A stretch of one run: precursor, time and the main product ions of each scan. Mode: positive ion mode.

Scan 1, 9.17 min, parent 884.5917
884.5964; 100%
277.2199; 15%
147.0804; 14%
133.0842; 11%
89.0515; 10%
87.0399; 9%
176.0943; 7%
320.9530; 7%
149.1393; 7%
177.1278; 6%
165.0901; 6%
344.8527; 6%
155.0666; 6%
177.1104; 6%
845.0103; 6%
491.2885; 6%
745.3113; 5%
446.0338; 5%
493.7563; 5%
560.7936; 5%
642.6132; 5%
754.9280; 5%

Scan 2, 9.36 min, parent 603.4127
603.4157; 100%
233.1882; 26%
87.0392; 21%
321.2437; 21%
461.1909; 20%
265.1718; 16%
165.0999; 15%
493.3221; 15%
133.0856; 14%
491.3058; 14%
121.0618; 14%
146.0911; 14%
221.1279; 13%
277.2244; 13%
385.3730; 12%
177.1024; 12%
396.9308; 12%
241.9748; 11%
409.3028; 11%
168.1148; 10%
219.1229; 10%
134.0832; 10%

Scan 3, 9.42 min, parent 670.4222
670.4221; 100%
667.4689; 5%
597.3167; 5%
419.2262; 4%
347.1711; 4%
666.4709; 4%
174.0470; 3%
435.2147; 3%
243.1327; 3%
668.4532; 3%
291.2050; 3%
257.1282; 3%
133.0860; 2%
547.3906; 2%
333.0357; 2%
372.9883; 2%
244.1073; 2%
407.7932; 2%
169.0726; 2%
199.0873; 2%
259.1179; 2%
277.1228; 2%

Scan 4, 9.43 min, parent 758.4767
758.4745; 100%
754.5252; 8%
507.2762; 5%
685.3902; 5%
89.0567; 4%
171.0657; 4%
232.0912; 4%
260.1268; 4%
331.1850; 4%
686.3737; 3%
523.2756; 3%
737.5175; 3%
90.0576; 3%
586.4046; 3%
287.1418; 3%
755.4843; 3%
414.2592; 3%
508.2720; 3%
756.3791; 3%
435.2233; 2%
554.2712; 2%
133.0833; 2%

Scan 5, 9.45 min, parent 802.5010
802.5023; 100%
798.5250; 11%
798.5472; 10%
391.1918; 6%
354.9287; 5%
799.5474; 5%
278.2258; 5%
243.1177; 4%
215.0938; 4%
171.0661; 4%
306.1293; 4%
85.0553; 4%
457.0021; 4%
582.8596; 4%
781.5238; 4%
799.4826; 4%
246.1025; 4%
745.1995; 3%
507.2587; 3%
567.2776; 3%
229.0757; 3%
262.0992; 3%

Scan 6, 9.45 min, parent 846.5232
846.5302; 100%
842.5616; 10%
843.5830; 10%
221.1413; 7%
773.4634; 7%
807.9979; 7%
277.2136; 6%
265.1605; 6%
215.0809; 6%
596.3275; 5%
287.1464; 5%
675.9969; 5%
175.0935; 5%
178.1073; 5%
419.2311; 5%
688.4999; 5%
217.0837; 4%
839.0582; 4%
652.1608; 4%
610.8543; 4%
261.0689; 4%
434.8625; 4%

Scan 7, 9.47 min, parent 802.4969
802.4984; 100%
798.5399; 22%
782.5217; 9%
375.2006; 8%
799.5605; 8%
227.1189; 7%
271.1561; 6%
435.2235; 6%
233.1838; 6%
243.1167; 6%
303.1389; 5%
693.3322; 5%
686.9378; 5%
115.0341; 5%
155.0652; 4%
246.1051; 4%
331.2074; 4%
278.2362; 4%
798.9443; 4%
315.1698; 4%
238.1454; 4%
445.2137; 4%

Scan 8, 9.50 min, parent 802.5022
802.5024; 100%
185.0761; 10%
798.5499; 9%
215.0874; 7%
799.5534; 7%
221.1395; 6%
199.0795; 6%
155.0676; 6%
410.8590; 5%
199.0648; 5%
271.1493; 5%
287.1495; 5%
463.2581; 5%
235.1927; 5%
551.3025; 4%
306.1262; 4%
391.1939; 4%
474.7559; 4%
313.2789; 4%
332.1701; 4%
457.1243; 4%
769.0716; 4%

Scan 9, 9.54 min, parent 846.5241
846.5284; 100%
842.5687; 28%
807.9927; 18%
497.8228; 13%
183.1334; 9%
843.5121; 8%
180.9713; 8%
826.5704; 7%
133.0933; 7%
141.0315; 7%
719.1425; 7%
259.1118; 7%
551.2973; 7%
279.2169; 7%
567.2913; 7%
843.5805; 6%
165.0928; 6%
216.0945; 6%
145.1299; 6%
464.8937; 6%
800.0795; 6%
215.0896; 5%

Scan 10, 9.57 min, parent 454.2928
451.2968; 100%
133.0854; 79%
445.7787; 65%
326.2088; 61%
363.1888; 51%
407.3199; 45%
444.2930; 42%
299.9326; 39%
281.1648; 38%
180.9026; 37%
389.2178; 37%
89.0560; 35%
121.0632; 35%
183.0989; 35%
188.1012; 34%
304.1865; 34%
371.1422; 34%
281.0219; 32%
349.0531; 32%
147.0937; 31%
316.1988; 31%
323.1892; 31%

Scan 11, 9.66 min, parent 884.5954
884.5925; 100%
233.1902; 23%
89.0537; 17%
133.0819; 15%
463.2850; 10%
551.3174; 10%
550.8021; 9%
869.5992; 9%
491.2848; 9%
825.1282; 8%
867.5850; 8%
121.0614; 7%
669.4246; 7%
268.9616; 7%
154.9358; 7%
277.2036; 7%
611.3154; 7%
694.5466; 7%
312.8886; 6%
375.1888; 6%
648.4531; 6%
259.2032; 6%

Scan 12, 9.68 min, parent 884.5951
884.5936; 100%
277.2167; 33%
233.1927; 26%
278.2238; 21%
87.0394; 20%
133.0812; 19%
177.1100; 18%
868.5688; 17%
133.1037; 15%
626.8583; 14%
131.0667; 12%
304.1676; 12%
255.9193; 11%
288.9152; 11%
104.1048; 10%
586.1351; 10%
794.0821; 10%
539.7855; 9%
867.5690; 9%
119.0806; 9%
149.0977; 8%
233.9303; 8%

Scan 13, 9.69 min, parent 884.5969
884.5938; 100%
867.5970; 11%
233.1857; 10%
522.9340; 8%
587.4213; 8%
196.0036; 8%
199.0964; 8%
788.8568; 7%
880.4977; 7%
89.0576; 7%
490.7377; 6%
240.9275; 6%
628.8029; 6%
165.0966; 6%
459.7863; 6%
567.3071; 6%
881.5497; 6%
881.7194; 6%
216.0968; 5%
265.1739; 5%
441.2268; 5%
625.3922; 5%

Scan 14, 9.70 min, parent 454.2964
451.2988; 100%
188.1074; 83%
89.0564; 72%
87.0405; 68%
221.1378; 68%
443.3210; 54%
389.2022; 51%
387.2335; 45%
349.1261; 43%
431.7597; 42%
147.0780; 40%
260.1739; 40%
261.1261; 40%
183.0421; 37%
304.2273; 37%
431.2484; 37%
307.1640; 35%
338.9077; 35%
445.2788; 34%
179.1228; 32%
282.1819; 32%
381.1502; 32%

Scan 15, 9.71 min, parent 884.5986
884.5988; 100%
277.2152; 33%
121.0604; 20%
768.1497; 16%
233.1835; 15%
867.5634; 15%
89.0517; 12%
234.2068; 10%
397.2392; 10%
439.0516; 10%
638.7422; 10%
675.3971; 9%
309.1876; 9%
281.1566; 8%
737.8073; 8%
133.0833; 8%
287.1518; 8%
490.8242; 8%
131.0646; 8%
135.0728; 8%
263.2020; 8%
458.7138; 8%

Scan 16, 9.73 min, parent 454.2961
451.3072; 100%
133.0832; 78%
127.0310; 51%
451.3750; 49%
389.2307; 48%
389.7208; 46%
331.1740; 42%
232.1336; 40%
377.7219; 40%
314.9606; 37%
213.1728; 36%
243.1298; 36%
149.0921; 35%
184.9111; 35%
445.7766; 35%
219.1103; 33%
208.9817; 32%
386.7474; 32%
435.2090; 32%
445.2660; 32%
113.1287; 31%
174.0665; 31%

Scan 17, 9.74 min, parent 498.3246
495.3178; 100%
278.2339; 20%
431.2668; 20%
133.0822; 18%
233.1910; 17%
279.2144; 17%
321.2187; 15%
420.7711; 15%
304.2007; 15%
319.2258; 15%
149.0882; 14%
320.1708; 14%
433.2478; 14%
436.8917; 14%
489.8215; 14%
326.2091; 14%
397.9185; 14%
216.9215; 13%
371.2309; 13%
433.7618; 13%
190.9661; 12%
370.2210; 12%

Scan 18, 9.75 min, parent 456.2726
456.2734; 100%
407.2180; 16%
89.0603; 15%
259.1623; 13%
431.1865; 11%
113.1303; 10%
262.1280; 9%
406.2315; 9%
232.1240; 9%
299.0621; 9%
188.1021; 8%
347.1629; 8%
454.3126; 8%
149.0931; 8%
391.1989; 8%
415.6764; 8%
445.7910; 8%
454.2589; 8%
121.0636; 7%
368.9966; 7%
451.2307; 7%
230.8472; 7%

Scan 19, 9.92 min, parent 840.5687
840.5778; 100%
233.1895; 33%
277.2153; 14%
133.0847; 14%
824.5516; 7%
134.0884; 7%
121.0649; 7%
823.5577; 6%
89.0578; 6%
177.1121; 6%
465.2609; 5%
579.7435; 5%
147.0881; 5%
199.0999; 5%
759.4650; 5%
175.0953; 5%
303.2257; 5%
322.2620; 5%
300.0689; 4%
353.2054; 4%
150.0671; 4%
210.1222; 4%

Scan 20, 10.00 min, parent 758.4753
758.4782; 100%
287.1468; 6%
755.5131; 5%
419.2287; 5%
754.5241; 4%
171.0626; 4%
480.2522; 3%
375.2006; 3%
575.2335; 3%
155.0636; 3%
507.2742; 3%
754.1022; 3%
699.4040; 3%
756.5211; 3%
200.1068; 3%
276.1201; 3%
216.1048; 3%
523.2634; 2%
528.8258; 2%
756.4609; 2%
122.0661; 2%
262.1020; 2%

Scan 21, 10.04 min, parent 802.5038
802.4999; 100%
798.5438; 5%
234.1881; 5%
347.1550; 5%
171.0573; 4%
277.2164; 4%
287.1450; 4%
799.0652; 4%
781.5234; 4%
531.2302; 3%
757.4673; 3%
799.4915; 3%
191.1044; 3%
551.2959; 3%
730.4097; 3%
199.0986; 3%
799.5603; 3%
158.0501; 3%
303.1452; 3%
309.1806; 3%
260.1067; 3%
559.1877; 3%

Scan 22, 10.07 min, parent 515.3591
403.2380; 100%
133.0818; 84%
515.3628; 78%
165.0932; 38%
221.1383; 35%
233.2009; 31%
177.1092; 26%
89.0530; 23%
277.2073; 22%
191.1044; 16%
121.0521; 16%
334.0683; 16%
262.8690; 15%
210.1293; 14%
310.8908; 14%
365.2699; 14%
509.3365; 14%
453.2672; 13%
197.1002; 12%
243.1462; 12%
400.2849; 12%
130.0795; 11%

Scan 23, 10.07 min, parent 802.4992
802.4988; 100%
798.5491; 16%
730.4252; 5%
243.1190; 4%
177.1117; 4%
799.5450; 4%
121.0606; 3%
411.8831; 3%
315.1676; 3%
150.0774; 3%
772.3619; 3%
657.1092; 3%
86.0908; 3%
216.0911; 3%
90.0587; 3%
184.8891; 3%
139.0761; 2%
177.0498; 2%
273.1247; 2%
221.1243; 2%
425.0592; 2%
246.1046; 2%

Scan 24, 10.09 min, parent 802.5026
802.5008; 100%
798.5508; 9%
287.1506; 6%
199.0959; 5%
551.2955; 5%
568.3013; 5%
799.5601; 4%
507.2846; 4%
271.1502; 3%
567.2947; 3%
618.9665; 3%
248.0962; 3%
463.2708; 3%
551.4450; 3%
244.1257; 3%
301.2081; 3%
325.1989; 3%
511.2809; 3%
623.4240; 3%
658.3804; 3%
88.0364; 3%
375.2483; 2%

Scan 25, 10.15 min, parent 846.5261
846.5348; 100%
807.9980; 29%
842.5737; 27%
843.5640; 23%
243.1203; 12%
233.1911; 7%
331.1633; 7%
185.0845; 7%
161.0848; 7%
279.1906; 6%
198.9716; 6%
231.1667; 6%
193.1069; 5%
365.8854; 5%
234.1916; 5%
715.4376; 5%
119.0774; 5%
354.1448; 5%
637.3401; 5%
326.9917; 5%
758.4820; 5%
207.0534; 5%

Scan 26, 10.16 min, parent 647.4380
647.4420; 100%
133.0826; 85%
177.1090; 54%
277.2155; 35%
175.0989; 25%
644.3936; 25%
221.1439; 23%
233.1909; 23%
265.1664; 20%
278.2196; 20%
163.1098; 16%
644.4993; 14%
535.3129; 14%
353.2185; 13%
188.1113; 12%
453.3120; 12%
259.2352; 12%
324.7823; 12%
85.0966; 11%
341.2026; 11%
473.2871; 11%
388.7656; 11%

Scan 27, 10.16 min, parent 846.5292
846.5267; 100%
842.5797; 15%
843.5663; 10%
825.5538; 9%
713.4373; 7%
509.0999; 7%
342.9599; 6%
391.1800; 6%
826.5533; 6%
271.1518; 6%
278.2442; 5%
844.5670; 5%
278.2162; 5%
419.2249; 5%
580.2151; 5%
236.9671; 5%
115.0508; 5%
165.0861; 5%
272.1613; 5%
273.1352; 5%
228.1235; 4%
259.1122; 4%

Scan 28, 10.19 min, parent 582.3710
582.3699; 100%
232.0914; 6%
579.4225; 6%
331.1745; 5%
579.3271; 3%
244.1173; 3%
579.4662; 3%
243.1194; 3%
171.0644; 3%
155.0691; 3%
580.3672; 3%
510.2852; 2%
229.7333; 2%
542.2736; 2%
287.1438; 2%
228.1390; 2%
188.0719; 2%
347.1777; 2%
509.7274; 2%
142.0770; 2%
247.1455; 2%
577.6357; 2%

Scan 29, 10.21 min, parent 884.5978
884.5922; 100%
89.0548; 34%
233.1845; 28%
277.2200; 25%
209.1284; 15%
867.5597; 15%
177.1086; 13%
259.1144; 10%
663.7745; 10%
216.0904; 9%
133.0867; 8%
219.1293; 8%
683.0155; 8%
673.4600; 8%
771.4067; 7%
191.1789; 7%
716.7678; 6%
866.7346; 6%
195.0904; 6%
282.1613; 6%
687.3722; 6%
869.5375; 6%

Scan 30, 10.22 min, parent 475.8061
411.2480; 100%
459.2707; 88%
467.7965; 85%
409.2503; 76%
165.0907; 75%
113.1260; 73%
89.0563; 72%
473.3292; 72%
93.0656; 66%
133.0830; 57%
245.1423; 54%
144.0728; 52%
179.1168; 49%
233.1888; 48%
287.1700; 48%
117.0966; 46%
194.1130; 46%
215.0837; 45%
400.2439; 45%
155.0930; 43%
219.1230; 43%
274.1825; 43%

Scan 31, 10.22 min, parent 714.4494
714.4492; 100%
711.4907; 7%
287.1465; 5%
375.2038; 4%
711.4312; 4%
271.1507; 4%
463.2408; 3%
642.3484; 3%
694.4725; 3%
133.0807; 3%
435.2212; 3%
507.2911; 3%
90.0574; 3%
288.1533; 3%
185.0819; 3%
320.1460; 3%
171.0628; 2%
471.6779; 2%
321.2448; 2%
331.1816; 2%
227.1289; 2%
260.1143; 2%

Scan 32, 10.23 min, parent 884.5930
884.5925; 100%
277.2184; 15%
89.0576; 13%
233.1880; 11%
551.2973; 7%
234.1932; 6%
121.0666; 5%
867.5775; 5%
147.0722; 5%
199.0337; 5%
518.0474; 5%
122.0633; 5%
90.9741; 5%
331.1825; 5%
611.2991; 5%
538.1889; 4%
278.2325; 4%
685.4413; 4%
259.1138; 4%
644.8051; 4%
397.2500; 4%
177.1123; 3%

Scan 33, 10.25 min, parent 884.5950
884.5897; 100%
867.5699; 11%
277.2165; 9%
147.0800; 9%
868.5689; 9%
177.1124; 8%
89.0597; 8%
165.0894; 7%
233.1900; 7%
175.0994; 7%
226.0722; 7%
309.2045; 6%
801.4956; 6%
99.0763; 6%
375.2105; 6%
680.6436; 6%
481.2645; 6%
808.4872; 5%
121.0553; 5%
253.0715; 5%
171.0296; 5%
301.1617; 5%

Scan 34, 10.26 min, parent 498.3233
495.3243; 100%
487.3301; 36%
490.2910; 26%
133.0818; 25%
471.3376; 23%
177.1133; 22%
277.2332; 20%
331.1741; 19%
221.1247; 18%
430.7679; 18%
147.0932; 17%
121.0580; 16%
304.1898; 16%
465.1417; 15%
498.3230; 15%
204.1060; 15%
165.0858; 14%
433.2380; 14%
327.2087; 14%
489.2999; 14%
184.8864; 13%
226.1237; 13%

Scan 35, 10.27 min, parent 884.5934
884.5958; 100%
89.0548; 21%
233.1911; 15%
867.5632; 9%
177.1166; 9%
121.0461; 8%
868.5868; 7%
836.4893; 6%
79.0505; 6%
353.2226; 6%
463.2555; 6%
277.2257; 5%
175.1087; 5%
419.2339; 5%
365.2780; 5%
387.9950; 5%
436.1987; 5%
827.8218; 5%
119.0487; 5%
748.0438; 5%
878.5771; 5%
255.0930; 4%

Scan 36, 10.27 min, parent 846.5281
846.5253; 100%
842.5712; 33%
843.5848; 15%
808.0054; 13%
419.2325; 9%
825.5484; 8%
479.2429; 6%
301.2074; 6%
312.9084; 6%
611.3195; 6%
177.1113; 5%
667.8145; 5%
150.0962; 5%
773.4112; 5%
808.3323; 5%
254.9729; 5%
663.8077; 5%
733.0014; 5%
121.0620; 5%
818.6321; 5%
843.5231; 5%
155.0672; 5%

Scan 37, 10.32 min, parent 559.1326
559.1318; 100%
373.1002; 24%
223.0601; 12%
301.0599; 10%
357.0686; 10%
225.0497; 9%
372.1046; 8%
374.1005; 6%
299.0648; 5%
224.0637; 5%
371.1013; 5%
356.0695; 4%
227.0374; 4%
286.0061; 4%
226.0441; 4%
287.0030; 4%
447.2648; 3%
133.0833; 3%
300.0686; 3%
321.2492; 2%
89.0555; 2%
177.1102; 2%

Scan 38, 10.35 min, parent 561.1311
559.1334; 100%
561.1354; 26%
559.3867; 20%
277.2123; 15%
447.2627; 12%
147.0783; 10%
89.0531; 8%
87.0389; 7%
233.1930; 7%
133.0825; 6%
321.2435; 6%
221.1352; 6%
121.0573; 5%
177.1103; 4%
211.1524; 4%
515.3604; 4%
552.8694; 3%
373.0925; 3%
75.0377; 3%
177.1296; 3%
547.3368; 3%
360.1917; 3%

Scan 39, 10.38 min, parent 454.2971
389.7172; 100%
389.2209; 78%
452.2988; 77%
451.2978; 73%
173.0958; 51%
390.7178; 39%
387.7258; 35%
406.2207; 34%
445.7931; 34%
133.0829; 33%
403.0682; 33%
386.9400; 32%
411.1101; 30%
133.0586; 29%
234.1858; 29%
298.1791; 28%
443.3067; 27%
165.1038; 25%
177.0926; 24%
348.2202; 24%
393.1964; 24%
361.2395; 23%

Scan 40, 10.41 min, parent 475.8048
411.2276; 100%
89.0549; 99%
133.0813; 86%
177.1100; 84%
165.0909; 50%
411.7344; 47%
178.1123; 43%
459.2748; 38%
188.0980; 36%
277.2102; 36%
155.0969; 35%
467.2958; 31%
283.1797; 30%
149.0974; 29%
409.2436; 29%
134.0863; 27%
276.1605; 27%
457.3053; 26%
464.8114; 26%
473.3183; 26%
113.1313; 24%
420.2283; 24%

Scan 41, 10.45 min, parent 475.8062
467.2953; 100%
411.2280; 94%
177.1097; 86%
133.0860; 83%
89.0543; 73%
233.1884; 62%
113.1280; 60%
265.1827; 50%
407.2060; 47%
121.0613; 45%
326.2043; 44%
459.2661; 44%
304.1960; 41%
370.2188; 40%
460.2589; 40%
210.1205; 36%
360.2162; 33%
467.8058; 33%
185.0764; 32%
392.8091; 32%
135.0858; 31%
192.1085; 31%

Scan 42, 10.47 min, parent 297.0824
283.0292; 100%
297.0854; 46%
266.9998; 42%
281.0495; 41%
282.0528; 30%
265.0197; 29%
127.0362; 17%
118.9987; 16%
229.0069; 15%
247.0320; 14%
266.0146; 14%
226.0147; 13%
284.0135; 13%
232.9244; 12%
189.0425; 11%
196.9736; 11%
248.9839; 11%
286.0158; 11%
227.0065; 10%
284.0483; 10%
205.0154; 10%
227.0387; 10%

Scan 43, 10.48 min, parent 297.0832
283.0284; 100%
266.9990; 62%
225.0405; 35%
285.0200; 23%
268.9886; 22%
284.0391; 17%
281.0471; 15%
265.0186; 15%
297.0814; 12%
227.0377; 11%
117.0828; 11%
282.0567; 11%
207.0306; 9%
249.0028; 9%
229.0022; 9%
208.0331; 8%
215.9747; 8%
206.9952; 7%
137.0057; 7%
230.8976; 7%
117.0629; 7%
133.9765; 7%

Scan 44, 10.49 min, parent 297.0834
283.0314; 100%
225.0421; 38%
281.0510; 27%
266.9970; 19%
284.0334; 16%
297.0862; 16%
265.0190; 15%
268.0043; 15%
205.0225; 12%
285.0297; 11%
194.9905; 10%
107.0715; 8%
231.9261; 8%
213.9225; 8%
267.0348; 7%
282.2739; 7%
226.0466; 6%
248.8836; 6%
268.9959; 6%
88.0475; 6%
230.0012; 6%
283.0690; 5%

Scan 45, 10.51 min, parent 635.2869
635.2909; 100%
575.2663; 65%
547.2692; 14%
632.3663; 12%
447.2197; 12%
474.2080; 11%
463.2554; 11%
475.1931; 10%
477.1967; 10%
431.1867; 10%
607.2609; 10%
488.2161; 9%
387.1822; 9%
608.3082; 9%
445.1907; 9%
473.1940; 9%
147.0760; 8%
471.9106; 8%
299.1430; 7%
459.2252; 7%
478.2262; 7%
432.1916; 7%

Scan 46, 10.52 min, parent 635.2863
635.2875; 100%
475.2072; 22%
576.2839; 20%
607.2791; 16%
419.2169; 15%
447.2229; 15%
575.2850; 15%
445.2085; 14%
461.2107; 14%
418.1580; 13%
520.2377; 13%
445.2385; 12%
175.1054; 11%
547.2301; 11%
283.2627; 10%
419.2393; 10%
420.2372; 10%
362.8325; 9%
501.2333; 9%
581.2846; 8%
491.2678; 8%
545.7112; 8%

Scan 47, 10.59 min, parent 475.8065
467.2986; 100%
411.2335; 70%
89.0582; 56%
304.1907; 54%
459.2766; 51%
467.7859; 43%
233.1879; 42%
210.1125; 37%
304.2166; 37%
90.0570; 34%
414.2651; 33%
461.2813; 33%
121.0639; 31%
133.0844; 30%
408.7466; 30%
113.1304; 27%
411.7333; 26%
131.0686; 25%
177.1033; 25%
77.0359; 24%
363.1924; 23%
253.1394; 22%

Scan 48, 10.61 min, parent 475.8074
177.1129; 100%
408.7569; 96%
411.2340; 96%
87.0381; 63%
452.2299; 55%
188.1041; 52%
239.1140; 49%
473.3280; 49%
304.2004; 46%
168.1087; 45%
149.0937; 43%
221.1381; 43%
400.7346; 42%
295.1591; 40%
133.0870; 39%
147.0793; 39%
327.8204; 39%
104.9808; 37%
175.1020; 37%
309.1907; 37%
121.0637; 36%
233.1834; 34%

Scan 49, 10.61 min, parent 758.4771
758.4756; 100%
755.5208; 6%
754.5189; 5%
183.0993; 2%
234.1988; 2%
463.2452; 2%
134.0852; 2%
419.2184; 2%
685.3936; 2%
232.0889; 2%
507.2931; 2%
658.2859; 2%
737.4912; 2%
755.4556; 2%
420.2369; 2%
259.2158; 2%
756.5150; 2%
233.1871; 2%
375.1992; 2%
271.1434; 2%
184.1012; 2%
185.0742; 2%

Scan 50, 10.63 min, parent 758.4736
758.4767; 100%
507.2711; 8%
754.5026; 6%
233.1904; 5%
523.2725; 5%
288.1492; 5%
271.1539; 4%
479.2551; 4%
686.4142; 4%
685.3638; 4%
243.1230; 3%
755.5342; 3%
686.3711; 3%
262.1064; 3%
737.4969; 3%
155.0670; 3%
200.0977; 3%
419.2271; 3%
755.4914; 3%
171.0579; 3%
234.1957; 3%
376.2134; 3%

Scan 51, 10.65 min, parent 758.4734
758.4716; 100%
754.5052; 7%
199.0894; 5%
215.0892; 5%
523.2640; 5%
479.2412; 4%
755.4980; 4%
232.0946; 4%
287.1414; 4%
347.1673; 4%
155.0610; 3%
463.2488; 3%
216.0905; 3%
218.0484; 3%
88.0303; 3%
421.2394; 3%
419.2237; 3%
80.9409; 2%
262.1064; 2%
279.2272; 2%
416.8557; 2%
202.0741; 2%

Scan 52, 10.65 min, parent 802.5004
802.4980; 100%
798.5449; 13%
287.1472; 10%
729.3877; 7%
276.1186; 6%
800.3766; 5%
171.0581; 5%
435.2244; 5%
90.0641; 4%
508.2661; 4%
244.1340; 4%
798.4873; 4%
798.5945; 4%
780.1808; 4%
798.4703; 4%
671.4175; 3%
150.0641; 3%
218.0801; 3%
273.1298; 3%
324.1228; 3%
463.2526; 3%
521.2415; 3%

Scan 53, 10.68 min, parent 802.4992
802.5013; 100%
798.5461; 17%
89.0565; 9%
551.3069; 8%
799.5651; 5%
131.0679; 5%
315.1694; 5%
133.0876; 4%
262.1064; 4%
539.2759; 4%
463.2594; 4%
184.1104; 4%
199.0907; 4%
800.5436; 4%
685.9238; 3%
435.2120; 3%
523.2981; 3%
234.1929; 3%
246.1115; 3%
368.8069; 3%
800.4594; 3%
781.5368; 3%

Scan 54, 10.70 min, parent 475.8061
133.0823; 100%
409.2554; 91%
89.0560; 87%
467.2888; 59%
411.7250; 52%
233.1884; 45%
459.2877; 40%
475.8069; 39%
276.1515; 38%
265.1642; 37%
411.2282; 37%
473.2310; 31%
177.1196; 31%
248.1320; 31%
305.1821; 29%
159.0786; 27%
121.0611; 25%
419.2782; 23%
464.8492; 23%
304.6938; 22%
400.2413; 22%
393.2027; 21%

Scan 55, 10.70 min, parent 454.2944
451.2947; 100%
121.0593; 93%
89.0540; 59%
232.1257; 59%
389.2232; 58%
451.3423; 48%
133.0784; 46%
209.1181; 43%
405.8639; 43%
454.2977; 40%
452.2953; 36%
177.1154; 31%
113.1217; 29%
146.0871; 29%
327.8634; 29%
276.1534; 25%
304.2373; 24%
199.0905; 23%
277.2112; 22%
278.9722; 22%
320.8735; 22%
411.1130; 22%

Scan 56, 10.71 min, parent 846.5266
846.5291; 100%
842.5936; 19%
842.5674; 15%
808.0151; 9%
243.1149; 8%
825.5463; 6%
713.4211; 6%
419.2310; 6%
478.2792; 5%
535.3234; 5%
256.9748; 5%
843.5813; 5%
395.1892; 5%
90.0582; 5%
177.1144; 5%
331.1589; 5%
454.3443; 5%
435.2231; 4%
429.2546; 4%
595.3504; 4%
744.6734; 4%
773.4316; 4%

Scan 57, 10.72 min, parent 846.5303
846.5280; 100%
842.5764; 33%
807.9828; 17%
843.4417; 11%
808.9835; 8%
507.2841; 7%
278.2257; 7%
262.1087; 6%
266.9250; 6%
271.1468; 6%
463.2412; 6%
434.7674; 6%
595.3613; 6%
234.1957; 5%
243.9356; 5%
315.1768; 5%
400.2090; 5%
233.1735; 5%
314.8593; 5%
161.0795; 5%
167.0474; 5%
245.0971; 5%

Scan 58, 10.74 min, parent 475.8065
177.1095; 100%
89.0546; 88%
411.7343; 80%
464.8234; 58%
133.0852; 56%
188.1061; 56%
277.2165; 54%
144.0749; 53%
254.1413; 53%
459.2985; 48%
411.2386; 46%
121.0606; 44%
475.8039; 43%
233.1897; 42%
465.8132; 39%
153.0823; 35%
386.7896; 35%
178.1198; 34%
175.1140; 33%
221.1339; 32%
278.2184; 31%
321.2502; 31%

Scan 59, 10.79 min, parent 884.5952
884.5941; 100%
89.0567; 29%
121.0577; 21%
233.1884; 19%
131.0681; 15%
149.0914; 13%
869.5915; 12%
133.0858; 12%
191.1687; 10%
539.2727; 10%
868.5668; 10%
259.1998; 9%
163.0758; 9%
234.1789; 9%
321.2333; 9%
194.9323; 9%
867.5297; 8%
277.2177; 8%
165.0912; 8%
354.2025; 8%
236.9861; 7%
613.3344; 7%

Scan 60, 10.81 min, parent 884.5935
884.5907; 100%
277.2163; 22%
867.5797; 15%
233.1864; 11%
133.0821; 9%
234.1905; 8%
197.0458; 6%
759.5054; 6%
149.0957; 5%
881.5124; 5%
88.0425; 5%
89.0481; 4%
179.1135; 4%
210.1177; 4%
544.3643; 4%
818.4830; 4%
113.1280; 4%
200.8810; 4%
346.8013; 4%
160.1195; 4%
209.1165; 4%
266.8520; 4%

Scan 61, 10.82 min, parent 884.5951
884.5952; 100%
233.1908; 24%
89.0523; 14%
277.2178; 9%
391.1901; 8%
87.0385; 8%
867.5377; 8%
131.0672; 7%
801.4919; 6%
150.0920; 6%
216.9254; 6%
122.0423; 6%
265.2010; 5%
869.5723; 5%
133.0866; 5%
157.0984; 5%
262.1022; 5%
621.5858; 5%
161.1151; 4%
337.0780; 4%
207.1338; 4%
260.9473; 4%

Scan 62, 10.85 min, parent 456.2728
456.2717; 100%
144.0724; 27%
389.2329; 19%
233.1936; 18%
188.1066; 14%
204.1074; 14%
230.9392; 14%
335.1279; 13%
453.7842; 12%
93.0646; 11%
133.0865; 11%
345.1533; 11%
445.7837; 10%
389.8423; 10%
165.0852; 10%
239.0752; 10%
336.9844; 10%
451.2324; 10%
453.3743; 10%
206.8998; 9%
209.1185; 9%
273.1261; 9%

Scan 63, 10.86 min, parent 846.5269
846.5236; 100%
842.5803; 13%
843.5712; 8%
243.1236; 8%
808.0003; 7%
133.0849; 7%
595.3431; 6%
402.8277; 5%
287.1476; 5%
825.5515; 5%
843.6144; 5%
567.3010; 5%
278.0711; 4%
279.2224; 4%
192.0524; 4%
278.2209; 4%
325.0068; 4%
87.0443; 4%
271.1492; 4%
774.4195; 4%
808.9835; 4%
288.1678; 4%

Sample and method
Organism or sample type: Citrus sinensis
Acquired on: maXis 4G
Run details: extract: ethanol (100%); material: leaf
Title: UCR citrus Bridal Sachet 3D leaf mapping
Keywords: citrus, orange, HLB, greening, leaf
